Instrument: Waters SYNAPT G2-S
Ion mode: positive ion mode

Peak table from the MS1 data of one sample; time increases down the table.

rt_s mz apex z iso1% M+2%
781 115.614 5.2e2 - - -
781 115.563 5.2e2 - - -
781 120.545 5.0e2 - - -
781 115.702 4.6e2 - - -
783 180.582 8.9e2 - - -
783 115.635 7.5e2 - - -
783 182.658 7.0e2 - - -
783 115.275 7.0e2 - - -
784 115.742 1.1e3 - - -
784 114.013 7.5e2 - - -
784 182.698 7.4e2 - - -
784 182.524 6.6e2 - - -
784 299.150 6.1e2 - - -
784 114.167 5.6e2 - - -
785 182.624 8.5e2 - - -
785 182.137 6.8e2 - - -
785 115.929 5.9e2 - - -
786 115.323 7.9e2 - - -
786 182.663 6.9e2 - - -
786 115.849 6.5e2 - - -
786 115.477 5.8e2 - - -
787 114.181 8.3e2 - - -
787 115.653 7.6e2 - - -
787 182.683 7.3e2 - - -
787 182.733 7.2e2 - - -
787 115.896 6.3e2 - - -
787 180.483 6.1e2 - - -
787 115.238 5.4e2 - - -
787 182.864 4.7e2 - - -
788 114.056 1.1e3 - - -
788 114.177 7.8e2 - - -
788 120.597 6.9e2 - - -
788 115.066 6.0e2 - - -
788 115.833 5.3e2 - - -
788 114.214 5.3e2 - - -
788 115.920 4.7e2 - - -
788 180.381 4.6e2 - - -
789 115.780 1.1e3 - - -
789 114.193 6.5e2 - - -
789 115.383 5.9e2 - - -
789 115.400 5.7e2 - - -
789 180.405 4.8e2 - - -
789 283.128 4.6e2 - - -
790 115.712 7.0e2 - - -
790 114.162 5.5e2 - - -
790 182.642 4.7e2 - - -
790 173.081 4.6e2 - - -
792 115.716 1.1e3 - - -
792 114.053 8.2e2 - - -
792 115.625 6.0e2 - - -
792 182.635 5.5e2 - - -
792 182.612 5.4e2 - - -
792 115.659 5.3e2 - - -
792 115.431 5.1e2 - - -
792 182.752 5.1e2 - - -
792 115.283 4.9e2 - - -
793 114.066 8.1e2 - - -
793 182.783 5.7e2 - - -
793 115.924 5.7e2 - - -
793 182.745 5.0e2 - - -
793 115.335 5.0e2 - - -
794 114.117 8.8e2 - - -
794 115.806 7.9e2 - - -
794 115.676 7.6e2 - - -
794 115.864 7.0e2 - - -
794 115.358 6.0e2 - - -
794 115.088 5.8e2 - - -
794 115.649 5.3e2 - - -
794 180.332 5.3e2 - - -
795 115.725 8.3e2 - - -
795 115.906 6.6e2 - - -
795 182.650 6.2e2 - - -
795 182.739 6.0e2 - - -
795 182.791 5.5e2 - - -
795 182.206 5.3e2 - - -
795 115.946 4.7e2 - - -
795 120.615 4.6e2 - - -
796 115.768 7.7e2 - - -
796 182.759 5.8e2 - - -
797 115.824 1.1e3 - - -
797 426.737 9.5e2 2 36 -
797 114.113 7.2e2 - - -
797 114.132 7.1e2 - - -
797 114.173 6.4e2 - - -
797 115.255 6.2e2 - - -
797 113.999 5.7e2 - - -
797 116.030 5.6e2 - - -
797 115.416 5.0e2 - - -
797 114.145 4.8e2 - - -
797 182.593 4.8e2 - - -
798 182.727 9.4e2 - - -
798 114.090 7.3e2 - - -
798 115.589 5.8e2 - - -
798 115.246 5.2e2 - - -
799 115.782 7.7e2 - - -
799 114.162 6.2e2 - - -
799 114.021 5.4e2 - - -
800 115.316 6.6e2 - - -
800 182.808 5.8e2 - - -
800 115.520 4.8e2 - - -
801 115.748 9.5e2 - - -
801 180.342 5.7e2 - - -
801 687.194 4.7e2 - - -
801 182.223 4.6e2 - - -
802 115.888 6.2e2 - - -
802 182.146 6.2e2 - - -
802 115.330 5.5e2 - - -
802 181.970 5.0e2 - - -
802 116.733 4.9e2 - - -
803 427.233 7.0e2 - - -
803 115.309 5.3e2 - - -
804 114.068 8.5e2 - - -
804 114.151 6.0e2 - - -
804 115.440 5.7e2 - - -
804 182.617 5.5e2 - - -
804 182.604 5.0e2 - - -
805 115.337 5.7e2 - - -
805 115.654 5.6e2 - - -
805 115.722 5.4e2 - - -
805 180.572 5.1e2 - - -
805 182.586 4.9e2 - - -
806 115.420 1.0e3 - - -
806 115.869 7.1e2 - - -
806 115.787 6.4e2 - - -
806 180.492 5.8e2 - - -
806 182.739 5.3e2 - - -
806 180.603 4.9e2 - - -
806 182.554 4.6e2 - - -
808 810.373 5.5e2 - - -
808 182.073 5.1e2 - - -
808 115.673 5.0e2 - - -
809 182.625 6.5e2 - - -
809 182.792 6.0e2 - - -
809 180.470 5.8e2 - - -
809 114.026 5.6e2 - - -
810 115.905 7.1e2 - - -
810 115.266 7.1e2 - - -
810 115.333 5.7e2 - - -
811 115.802 8.3e2 - - -
811 114.084 7.9e2 - - -
811 115.826 5.6e2 - - -
812 115.812 8.1e2 - - -
813 115.760 7.7e2 - - -
813 115.293 5.8e2 - - -
813 724.335 5.5e2 - - -
813 114.106 5.2e2 - - -
813 115.380 5.1e2 - - -
814 182.206 6.6e2 - - -
814 114.052 6.6e2 - - -
814 182.587 4.9e2 - - -
814 180.613 4.8e2 - - -
814 115.318 4.8e2 - - -
815 115.750 7.4e2 - - -
815 115.859 7.3e2 - - -
815 115.349 5.9e2 - - -
815 114.078 5.0e2 - - -
816 115.797 8.1e2 - - -
816 115.898 6.0e2 - - -
816 115.673 5.6e2 - - -
816 115.374 5.5e2 - - -
816 182.754 5.2e2 - - -
816 115.327 4.8e2 - - -
817 115.714 8.8e2 - - -
817 182.726 6.4e2 - - -
817 114.044 4.9e2 - - -
817 114.015 4.6e2 - - -
818 182.142 6.5e2 - - -
818 115.668 6.4e2 - - -
818 182.707 4.9e2 - - -
818 182.690 4.8e2 - - -
818 114.068 4.7e2 - - -
819 115.663 6.1e2 - - -
821 115.686 7.3e2 - - -
821 115.877 5.5e2 - - -
821 182.812 4.6e2 - - -
823 299.109 1.9e3 - - -
824 315.083 1.3e3 - - -
826 283.128 7.2e2 - - -
826 375.097 4.6e2 - - -
827 254.102 9.3e2 - - -
827 487.156 6.4e2 - - -
828 385.146 7.2e2 - - -
828 236.148 5.4e2 - - -
829 100.076 2.6e3 - - -
829 573.192 6.0e2 - - -
829 253.155 5.3e2 - - -
829 313.138 5.2e2 - - -
832 156.065 7.0e2 - - -
833 687.196 1.7e3 - - -
833 136.061 9.7e2 - - -
835 763.216 9.4e2 1 16 -
835 799.248 5.4e2 1 78 76
836 189.179 9.6e2 - - -
836 126.055 9.0e2 - - -
838 612.180 8.9e2 - - -
839 780.151 4.6e2 - - -
840 117.102 8.9e2 - - -
842 172.153 6.3e2 - - -
843 422.472 5.5e2 - - -
844 487.505 1.7e3 - - -
845 429.083 5.7e2 - - -
851 282.051 5.1e2 - - -
852 341.017 1.1e3 - - -
852 429.087 6.0e2 - - -
852 542.564 5.5e2 - - -
854 355.069 1.8e3 - - -
855 207.033 5.1e2 - - -
856 415.035 9.4e2 - - -
859 356.069 7.6e2 - - -
861 342.018 5.4e2 - - -
863 570.595 1.3e3 1 46 -
863 834.753 5.5e2 1 48 -
864 281.051 1.8e3 - - -
864 613.178 7.8e2 - - -
865 841.673 5.8e2 1 37 -
866 822.752 5.7e2 - - -
867 688.207 6.5e2 - - -
868 848.769 6.6e2 1 75 -
868 796.737 5.8e2 1 65 -
868 810.750 5.5e2 1 36 -
868 266.999 4.6e2 - - -
870 357.068 4.8e2 - - -
871 808.739 5.5e2 1 32 -
871 836.768 5.3e2 1 50 -
871 538.160 4.7e2 - - -
874 810.756 5.3e2 - - -
874 401.215 5.0e2 - - -
874 845.699 4.7e2 - - -
875 522.595 1.0e3 - - -
875 279.093 6.5e2 - - -
876 326.966 6.2e2 - - -
876 824.765 5.0e2 1 50 -
878 523.598 5.6e2 - - -
883 665.581 5.2e2 1 34 -
884 487.506 1.1e3 - - -
886 763.217 6.4e2 - - -
889 460.475 5.1e2 - - -
890 429.087 6.1e2 1 35 -
890 780.149 5.6e2 - - -
891 117.102 4.6e2 - - -
897 552.633 8.1e2 - - -
902 837.234 5.8e2 - - -
907 689.194 5.0e2 - - -
921 522.595 5.6e2 - - -
922 779.153 6.4e2 - - -
923 781.154 6.2e2 - - -
923 707.124 4.6e2 - - -
924 689.201 6.2e2 - - -
927 614.176 6.7e2 1 18 -
930 688.202 1.1e3 - - -
930 282.051 5.3e2 - - -
934 423.197 8.3e2 - - -
935 779.141 6.4e2 - - -
938 837.237 6.7e2 - - -
939 503.106 5.8e2 - - -
940 182.190 4.9e2 - - -
942 194.154 5.1e2 - - -
942 389.395 4.8e2 - - -
947 281.089 5.0e2 - - -
955 182.190 5.9e2 - - -
955 348.325 4.7e2 - - -
956 429.088 6.4e2 - - -
961 355.069 1.7e3 - - -
961 366.408 4.8e2 - - -
962 258.279 5.1e2 - - -
963 614.184 5.5e2 - - -
966 538.162 1.1e3 - - -
967 401.215 5.2e2 - - -
968 285.334 8.7e2 - - -
969 326.378 9.7e2 - - -
969 528.509 4.7e2 - - -
970 782.147 4.8e2 - - -
973 212.236 4.9e2 - - -
980 212.238 5.5e2 - - -
983 285.334 8.3e2 - - -
983 124.087 7.4e2 - - -
983 401.216 5.0e2 - - -
985 402.408 6.4e2 - - -
988 689.196 5.2e2 - - -
990 836.236 1.3e3 1 37 -
992 688.198 1.6e3 - - -
993 707.129 8.7e2 - - -
993 801.240 5.9e2 - - -
993 326.967 5.6e2 - - -
994 782.143 5.8e2 - - -
994 169.135 4.8e2 - - -
995 522.600 4.8e2 - - -
996 689.198 6.6e2 - - -
996 763.216 5.9e2 1 47 -
998 366.411 4.8e2 - - -
1000 614.179 8.9e2 - - -
1002 169.133 5.8e2 - - -
1006 551.630 1.2e3 - - -
1006 209.153 4.7e2 - - -
1007 208.169 1.6e3 1 21 -
1007 530.528 5.2e2 - - -
1010 226.180 6.5e2 - - -
1012 258.279 6.1e2 - - -
1013 285.334 9.9e2 - - -
1013 836.246 8.3e2 - - -
1016 614.173 5.5e2 - - -
1022 516.539 7.2e2 - - -
1022 522.595 5.0e2 - - -
1026 782.147 7.8e2 - - -
1027 281.090 4.9e2 - - -
1028 415.036 7.6e2 - - -
1028 709.125 4.8e2 - - -
1031 613.181 1.8e3 - - -
1031 366.409 4.9e2 - - -
1032 460.477 5.8e2 - - -
1036 230.248 1.0e3 - - -
1036 139.915 7.3e2 - - -
1038 632.111 9.5e2 - - -
1038 516.545 6.0e2 - - -
1039 538.161 8.7e2 - - -
1040 537.164 1.5e3 - - -
1040 388.393 1.5e3 - - -
1040 528.514 4.9e2 - - -
1042 130.159 1.0e3 - - -
1042 570.597 6.6e2 - - -
1042 212.237 5.2e2 - - -
1042 488.508 4.8e2 - - -
1044 112.896 1.1e3 - - -
1045 194.154 8.9e2 - - -
1047 269.303 8.3e2 - - -
1047 633.108 7.8e2 - - -
1047 389.396 5.1e2 - - -
1047 335.341 4.8e2 - - -
1051 801.245 1.5e3 - - -
1051 631.111 1.5e3 - - -
1051 356.070 5.0e2 - - -
1052 111.092 5.3e2 - - -
1054 570.595 5.6e2 - - -
1055 836.227 7.1e2 - - -
1056 516.540 6.5e2 - - -
1057 802.250 6.8e2 - - -
1061 799.246 2.5e3 1 73 -
1064 613.181 1.2e3 - - -
1064 802.242 9.0e2 - - -
1067 160.901 1.2e3 - - -
1067 178.873 8.4e2 - - -
1068 782.147 8.2e2 - - -
1069 516.543 5.4e2 - - -
1078 516.538 7.5e2 - - -
1080 112.896 1.1e3 - - -
1080 613.187 7.8e2 - - -
1084 708.129 9.5e2 - - -
1085 114.893 5.9e2 - - -
1086 706.131 2.1e3 - - -
1086 800.248 1.4e3 - - -
1087 415.033 5.2e2 - - -
1089 782.149 8.8e2 1 68 31
1090 688.204 6.6e2 - - -
1091 439.172 1.0e3 - - -
1092 707.129 1.7e3 - - -
1092 802.246 5.6e2 - - -
1097 516.542 6.9e2 - - -
1097 783.147 5.8e2 - - -
1098 836.244 6.2e2 - - -
1098 835.228 5.8e2 - - -
1104 782.139 6.8e2 - - -
1105 708.132 8.9e2 - - -
1109 801.252 5.1e2 - - -
1111 708.128 7.8e2 - - -
1114 614.180 5.7e2 1 37 -
1116 278.953 6.0e2 - - -
1117 392.905 5.0e2 - - -
1118 631.106 5.1e2 - - -
1122 709.127 5.5e2 - - -
1123 136.940 5.6e2 - - -
1127 294.929 6.7e2 - - -
1129 214.955 4.9e2 - - -
1131 376.931 6.1e2 - - -
1134 707.129 1.4e3 - - -
1134 143.031 1.2e3 - - -
1135 762.224 5.1e2 - - -
1137 452.917 6.3e2 - - -
1140 144.032 4.7e2 - - -
1147 242.985 7.0e2 - - -
1147 398.975 6.5e2 - - -
1147 782.155 5.2e2 - - -
1148 142.035 1.5e3 - - -
1148 126.022 5.7e2 - - -
1148 230.248 5.7e2 - - -
1149 124.024 2.6e3 - - -
1149 802.245 6.7e2 - - -
1151 436.943 7.5e2 - - -
1154 415.036 5.5e2 - - -
1155 257.967 1.4e3 - - -
1156 187.074 5.6e2 - - -
1157 614.180 5.4e2 - - -
1158 528.511 5.5e2 1 39 -
1158 335.340 5.3e2 - - -
1159 800.251 1.1e3 - - -
1159 762.222 7.8e2 - - -
1159 836.246 5.2e2 - - -
1160 706.136 9.2e2 - - -
1161 241.988 9.8e2 - - -
1163 707.133 8.6e2 - - -
1163 423.197 5.2e2 - - -
